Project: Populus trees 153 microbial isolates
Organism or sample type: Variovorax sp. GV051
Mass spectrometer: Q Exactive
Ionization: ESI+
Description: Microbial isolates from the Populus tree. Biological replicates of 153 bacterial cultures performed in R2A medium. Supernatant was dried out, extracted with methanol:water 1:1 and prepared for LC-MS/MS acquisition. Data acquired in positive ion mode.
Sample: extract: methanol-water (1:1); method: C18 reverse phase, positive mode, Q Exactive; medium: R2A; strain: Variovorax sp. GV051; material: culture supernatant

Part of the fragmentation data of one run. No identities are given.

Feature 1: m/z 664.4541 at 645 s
664.456 / 999
524.477 / 57
523.472 / 247
438.226 / 27
396.217 / 13
256.963 / 43
256.942 / 54
242.925 / 45
240.967 / 42
226.952 / 62
158.964 / 21
123.042 / 16
120.987 / 18
111.117 / 14
